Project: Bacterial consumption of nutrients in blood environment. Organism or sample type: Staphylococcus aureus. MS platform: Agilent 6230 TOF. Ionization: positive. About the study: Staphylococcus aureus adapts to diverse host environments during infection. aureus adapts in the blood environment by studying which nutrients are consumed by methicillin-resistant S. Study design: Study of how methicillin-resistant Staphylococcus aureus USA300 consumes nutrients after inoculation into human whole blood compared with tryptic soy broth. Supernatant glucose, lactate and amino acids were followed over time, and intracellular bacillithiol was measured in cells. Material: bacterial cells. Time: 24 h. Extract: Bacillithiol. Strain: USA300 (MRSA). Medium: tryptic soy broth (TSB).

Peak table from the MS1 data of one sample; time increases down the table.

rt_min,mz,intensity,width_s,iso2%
11.99,274.183,1.3e4,5,-
11.99,373.253,1.1e4,14,-
11.99,361.262,1.0e4,5,-
11.99,465.180,8.0e3,6,-
12.01,296.166,2.5e4,8,-
12.01,237.139,2.3e4,7,-
12.01,83.048,1.5e4,58,-
12.01,581.375,7.5e3,4,-
12.01,228.189,6.4e3,6,-
12.02,282.282,1.7e4,8,-
12.02,254.154,1.6e4,6,-
12.02,218.103,8.6e3,42,-
12.02,258.059,7.4e3,23,-
12.02,116.586,7.1e3,6,-
12.02,250.185,6.8e3,20,-
12.02,579.348,6.7e3,4,-
12.02,355.228,6.2e3,20,-
12.04,221.175,4.9e4,6,-
12.04,441.339,4.4e4,6,-
12.04,243.109,3.2e4,7,-
12.04,131.537,3.2e4,7,-
12.04,118.528,2.8e4,30,-
12.04,87.566,2.8e4,7,-
12.04,281.238,2.5e4,8,-
12.04,170.133,2.4e4,6,-
12.04,108.076,2.1e4,5,-
12.04,98.015,1.9e4,29,-
12.04,406.336,1.7e4,23,-
12.04,477.315,1.6e4,6,-
12.04,127.034,1.1e4,9,-
12.04,543.369,1.1e4,7,-
12.04,323.323,1.0e4,7,-
12.04,187.080,9.6e3,19,-
12.04,189.083,9.1e3,26,-
12.04,272.193,8.5e3,6,-
12.04,479.311,7.4e3,4,-
12.04,231.006,7.2e3,7,-
12.04,126.064,6.7e3,44,-
12.04,156.116,6.4e3,4,-
12.04,447.181,6.2e3,16,-
12.06,89.507,4.2e4,28,-
12.06,168.054,2.0e4,40,-
12.06,82.997,1.8e4,26,-
12.06,241.033,1.6e4,17,-
12.06,80.015,1.3e4,24,-
12.06,200.005,1.3e4,17,-
12.06,182.990,1.2e4,17,-
12.06,103.091,1.0e4,143,-
12.06,360.330,1.0e4,23,-
12.06,353.130,9.6e3,50,-
12.06,130.534,8.8e3,28,-
12.06,430.169,7.6e3,17,-
12.06,217.045,7.5e3,22,-
12.06,331.009,7.3e3,21,-
12.06,438.384,6.5e3,39,-
12.06,141.960,6.1e3,17,-
12.06,68.994,5.9e3,30,-
12.06,99.002,5.9e3,35,-
12.06,304.273,5.9e3,9,-
12.07,184.033,3.3e4,28,-
12.07,100.018,2.2e4,36,-
12.07,84.960,2.0e4,28,-
12.07,173.082,1.7e4,31,-
12.07,267.222,1.7e4,5,-
12.07,87.029,1.6e4,32,-
12.07,262.102,1.1e4,19,-
12.07,102.034,1.1e4,35,-
12.07,135.557,1.1e4,28,-
12.07,322.208,1.0e4,14,-
12.07,227.107,1.0e4,30,-
12.07,230.150,9.2e3,16,-
12.07,224.018,8.2e3,19,-
12.07,415.049,7.5e3,30,-
12.07,213.058,6.9e3,26,-
12.07,375.112,6.7e3,18,-
12.09,136.567,4.7e4,34,-
12.09,225.060,3.6e4,30,-
12.09,247.093,3.1e4,32,-
12.09,115.588,2.5e4,8,-
12.09,70.997,2.4e4,34,-
12.09,177.096,1.9e4,35,-
12.09,230.075,1.8e4,29,-
12.09,251.156,1.6e4,15,-
12.09,142.565,1.4e4,30,-
12.09,135.600,1.2e4,7,-
12.09,92.028,1.1e4,26,-
12.09,160.079,1.1e4,33,-
12.09,144.065,1.0e4,31,-
12.09,322.213,9.9e3,9,-
12.09,216.177,9.6e3,5,-
12.09,158.578,9.4e3,30,-
12.09,189.582,6.9e3,11,-
12.09,300.119,6.5e3,32,-
12.09,147.562,6.3e3,34,-
12.09,208.047,6.2e3,25,-
12.09,249.072,6.1e3,17,-
12.09,151.572,6.0e3,31,-
12.09,152.617,5.9e3,5,-
12.09,747.387,5.8e3,4,-
12.09,272.095,5.7e3,5,-
12.11,95.075,4.9e4,7,-
12.11,226.098,4.7e4,38,-
12.11,78.524,3.3e4,35,-
12.11,171.115,2.7e4,6,-
12.11,116.062,1.5e4,27,-
12.11,185.602,1.2e4,31,-
12.11,385.307,1.2e4,13,-
12.11,268.174,1.2e4,13,-
12.11,275.088,1.2e4,29,-
12.11,150.071,1.1e4,32,-
12.11,71.952,1.1e4,29,-
12.11,164.579,1.1e4,37,-
12.11,129.556,9.5e3,32,-
12.11,711.408,8.6e3,6,-
12.11,70.028,7.9e3,25,-
12.11,203.060,6.5e3,29,-
12.11,260.167,6.3e3,16,-
12.11,167.015,6.3e3,25,-
12.11,106.533,6.2e3,31,-
12.11,125.987,6.1e3,29,-
12.12,223.197,4.7e4,6,-
12.12,265.184,3.7e4,19,-
12.12,171.587,1.4e4,31,-
12.12,109.040,1.4e4,38,-
12.12,156.073,1.3e4,36,-
12.12,643.421,1.1e4,17,-
12.12,224.195,1.0e4,5,-
12.12,134.058,9.4e3,67,-
12.12,186.120,7.2e3,6,-
12.12,199.131,7.0e3,14,-
12.12,394.251,6.2e3,60,-
12.12,170.161,6.0e3,4,-
12.14,170.096,3.6e4,8,-
12.14,241.208,3.4e4,13,-
12.14,197.077,3.1e4,31,-
12.14,621.379,2.8e4,7,-
12.14,168.586,1.8e4,34,-
12.14,185.116,1.5e4,39,-
12.14,77.008,1.5e4,32,-
12.14,128.571,1.4e4,21,-
12.14,157.584,1.1e4,35,-
12.14,209.083,1.0e4,41,-
12.14,629.403,8.2e3,9,-
12.14,81.521,7.0e3,30,-
12.14,61.991,6.3e3,33,-
12.16,300.206,5.3e4,7,-
12.16,635.371,2.6e4,7,42
12.16,266.183,8.3e3,17,-
12.16,393.143,8.2e3,41,-
12.16,429.326,7.1e3,32,-
12.17,217.591,1.9e4,37,-
12.17,335.102,9.9e3,39,-
12.17,252.211,9.8e3,8,-
12.19,400.314,5.9e3,15,-
12.21,296.127,1.3e4,6,-
12.21,569.310,9.9e3,12,-
12.21,513.252,8.5e3,11,-
12.21,527.282,7.0e3,9,-
12.21,619.433,6.6e3,10,-
12.22,130.603,2.6e4,7,-
12.22,108.076,2.1e4,6,-
12.22,509.263,1.8e4,10,-
12.22,51.058,1.7e4,7,-
12.22,94.051,8.6e3,16,-
12.22,212.174,8.3e3,10,-
12.22,142.091,6.7e3,30,-
12.22,56.050,6.0e3,8,-
12.24,229.171,3.8e4,13,-
12.24,101.581,3.8e4,8,-
12.24,201.164,1.9e4,9,-
12.24,71.571,1.4e4,9,-
12.24,440.256,1.2e4,6,-
12.24,235.168,1.1e4,10,-
12.24,543.369,1.0e4,8,-
12.24,157.171,9.3e3,9,-
12.24,217.160,8.9e3,15,-
12.24,319.242,8.6e3,15,-
12.24,224.138,7.4e3,7,-
12.24,627.353,6.8e3,7,-
12.24,482.398,5.7e3,9,-
12.26,134.086,8.6e3,42,-
12.27,231.175,1.1e4,12,-
12.27,100.533,7.2e3,34,-
12.27,427.323,5.8e3,14,-
12.29,206.170,4.1e4,7,-
12.29,237.211,8.5e3,9,-
12.29,487.365,7.3e3,33,-
12.29,320.251,7.3e3,9,-
12.29,167.092,6.8e3,71,-
12.29,264.193,6.0e3,8,-
12.31,75.079,2.9e4,11,-
12.31,132.129,1.5e4,5,-
12.31,197.035,5.9e3,28,-
12.32,267.190,1.8e4,7,-
12.32,369.256,7.7e3,13,-
12.32,253.204,6.6e3,21,-
12.32,138.991,6.3e3,57,-
12.34,485.365,3.7e4,8,-
12.34,250.200,2.4e4,8,-
12.34,535.356,1.1e4,7,-
12.34,230.156,1.1e4,12,-
12.34,190.160,8.3e3,12,-
12.34,499.380,7.1e3,7,-
12.34,82.945,6.0e3,65,-
12.36,249.213,4.1e4,9,-
12.36,330.236,1.4e4,13,-
12.36,216.176,1.3e4,9,-
12.36,210.116,1.2e4,13,-
12.36,193.099,9.1e3,53,-
12.36,250.699,7.3e3,6,-
12.36,339.216,5.9e3,33,-
12.37,75.086,3.1e4,6,-
12.37,262.186,1.9e4,211,-
12.37,258.188,1.4e4,12,-
12.37,221.154,1.3e4,4,-
12.37,90.508,9.6e3,12,-
12.37,369.250,6.6e3,21,-
12.37,359.233,6.5e3,9,-
12.39,191.145,7.6e3,7,-
12.39,245.180,7.4e3,4,-
12.39,227.180,6.4e3,8,-
12.39,222.164,5.8e3,7,-
12.41,145.135,1.6e4,12,-
12.41,159.151,8.3e3,13,-
12.42,172.146,1.5e4,6,-
12.42,365.221,9.8e3,8,-
12.42,322.188,8.6e3,16,-
12.42,316.247,7.3e3,5,-
12.42,263.185,6.7e3,11,-
12.44,89.105,2.4e4,8,-
12.44,299.238,2.2e4,6,-
12.44,728.435,8.5e3,7,-
12.44,244.099,7.3e3,10,-
12.46,228.177,2.3e4,5,-
12.46,733.795,7.6e3,8,-
12.46,213.164,6.8e3,6,-
12.46,187.158,6.8e3,8,-
12.47,411.329,1.4e4,7,-
12.47,295.217,1.3e4,30,-
12.47,132.123,1.2e4,19,-
12.47,242.195,7.3e3,10,-
12.49,359.296,9.0e3,7,-
12.49,409.253,6.1e3,4,-
12.54,281.204,1.4e4,8,-
12.54,250.196,1.1e4,4,-
12.54,499.380,9.0e3,7,-
12.54,350.332,6.5e3,32,-
12.54,258.195,6.4e3,4,-
12.56,340.254,8.7e3,4,-
12.56,1155.163,7.6e3,7,-
12.56,272.204,7.2e3,22,-
12.56,313.228,6.1e3,18,-
12.57,234.186,2.9e4,5,-
12.57,243.189,2.0e4,8,-
12.57,521.343,1.4e4,7,-
12.57,109.080,1.1e4,5,-
12.57,343.247,7.9e3,8,-
12.57,763.127,7.6e3,6,-
12.59,170.168,4.6e4,9,-
12.59,249.212,1.8e4,7,-
12.59,127.121,8.5e3,6,-
12.61,225.132,1.3e4,4,-
12.61,277.207,1.1e4,12,-
12.61,199.136,8.0e3,40,-
12.62,220.111,3.2e4,6,-
12.62,292.256,1.6e4,8,-
12.62,273.144,8.3e3,4,-
12.64,287.215,2.1e4,5,-
12.64,373.252,1.1e4,5,-
12.66,210.162,3.9e4,6,-
12.66,94.592,2.5e4,4,-
12.66,185.179,2.1e4,5,-
12.66,269.204,1.8e4,7,-
12.66,275.205,9.8e3,8,-
12.66,211.162,7.1e3,8,-
12.66,1033.521,7.0e3,5,-
12.67,200.180,4.9e4,6,-
12.67,215.191,2.7e4,6,-
12.67,432.268,8.5e3,5,-
12.67,775.401,8.0e3,5,-
12.67,222.163,7.2e3,11,-
12.67,775.644,7.0e3,5,-
12.67,132.105,6.6e3,9,-
12.69,224.181,5.2e4,5,-
12.69,116.525,6.3e3,4,-
12.69,216.183,6.0e3,11,-
12.69,614.405,5.8e3,4,-
12.71,212.180,2.6e4,6,-
12.71,126.103,1.8e4,5,-
12.71,178.138,1.4e4,8,-
12.71,543.157,6.5e3,15,-
12.72,324.103,3.2e4,10,-
12.72,186.164,2.4e4,5,-
12.72,341.118,2.3e4,11,-
12.72,310.209,1.0e4,50,-
12.72,226.193,8.3e3,9,-
12.74,257.204,4.1e4,4,-
12.74,322.194,1.1e4,14,-
12.74,241.201,8.9e3,7,-
12.76,303.210,1.5e4,4,-
12.76,364.338,1.1e4,6,-
12.76,603.345,8.3e3,15,42
12.76,556.286,6.8e3,23,-
12.76,314.240,6.7e3,10,-
12.77,244.172,3.3e4,4,-
12.77,339.211,1.5e4,6,-
12.77,230.156,1.4e4,4,-
12.77,323.213,1.1e4,7,-
12.77,213.177,6.4e3,9,-
12.79,175.148,1.7e4,5,-
12.81,112.059,7.1e3,24,-
12.82,197.076,1.4e4,6,-
12.82,262.190,1.1e4,6,-
12.82,217.591,6.6e3,24,-
12.84,51.058,5.1e4,4,-
12.84,58.065,4.2e4,5,-
12.84,331.241,3.4e4,6,-
12.84,202.196,3.4e4,5,-
12.84,220.207,2.7e4,5,-
12.84,166.120,1.9e4,4,-
12.84,168.149,1.6e4,7,-
12.84,78.579,1.5e4,5,-
12.84,775.900,6.3e3,4,-
12.84,776.149,6.0e3,4,-
12.86,384.271,5.4e4,5,-
12.86,217.208,4.6e4,5,-
12.86,94.601,3.2e4,7,-
12.86,114.612,2.2e4,6,-
12.87,408.271,2.8e4,4,-
12.87,617.334,8.7e3,12,-
12.87,344.238,6.6e3,26,-
12.89,216.212,4.4e4,4,-
12.89,85.586,4.2e4,5,-
12.89,113.108,2.4e4,8,-
12.89,287.250,2.1e4,8,-
12.89,301.266,1.7e4,5,-
12.89,179.630,1.6e4,6,-
12.89,71.571,1.5e4,4,-
12.89,358.252,1.2e4,7,-
12.89,310.223,1.1e4,5,-
12.89,997.428,6.3e3,21,-
12.91,425.296,2.6e4,8,-
12.91,83.053,1.2e4,27,-
12.91,241.207,9.4e3,6,-
12.91,295.222,8.4e3,9,-
12.91,316.240,8.3e3,6,-
12.92,195.164,2.7e4,5,-
12.92,206.170,1.3e4,7,-
12.92,249.177,9.3e3,5,-
12.92,132.135,7.5e3,15,-
12.94,273.236,2.5e4,5,-
12.94,643.351,1.3e4,7,-
12.94,204.152,6.9e3,9,-
12.94,965.480,6.7e3,31,-
12.96,669.368,8.1e3,21,-
12.96,744.356,5.8e3,12,-
12.97,133.122,4.7e4,77,-
12.97,258.235,1.7e4,8,-
12.97,242.086,1.2e4,12,-
12.97,314.262,8.1e3,5,-
12.99,451.309,4.2e4,5,-
12.99,216.223,1.7e4,4,-
12.99,310.213,8.4e3,7,-
12.99,103.123,8.0e3,10,-
13.01,270.235,7.1e3,5,-
13.02,101.599,9.3e3,4,-
13.02,193.095,7.9e3,6,-
13.04,316.277,2.4e4,5,-
13.04,335.299,2.3e4,6,-
13.04,259.266,2.2e4,4,-
13.04,429.269,1.2e4,5,-
13.04,996.427,8.1e3,22,-
13.04,233.250,6.4e3,8,-
13.04,243.058,6.1e3,12,-
13.06,242.239,5.3e4,5,-
13.06,477.323,1.7e4,5,-
13.06,158.642,8.5e3,4,-
13.06,195.070,5.7e3,8,-
13.07,244.207,8.9e3,6,-
13.07,677.344,7.8e3,53,-
13.07,211.196,6.1e3,7,-
13.09,240.223,1.1e4,4,-
13.09,668.369,8.1e3,233,-
13.09,357.289,6.9e3,5,-
13.09,104.071,6.8e3,118,-
13.09,893.474,5.7e3,15,-
13.11,175.022,4.5e4,136,-
13.11,285.282,2.9e4,6,-
13.11,191.158,7.0e3,4,-
13.11,939.491,6.2e3,19,-
13.12,193.091,7.6e3,11,-
13.12,1041.436,7.2e3,13,-
13.12,892.468,6.1e3,16,-
13.12,898.474,5.9e3,16,-
13.12,580.321,5.8e3,82,-
13.12,879.482,5.8e3,8,-
13.14,885.463,6.6e3,18,-
13.14,947.499,6.0e3,16,-
13.14,919.479,5.8e3,19,-
13.16,833.424,7.1e3,8,-
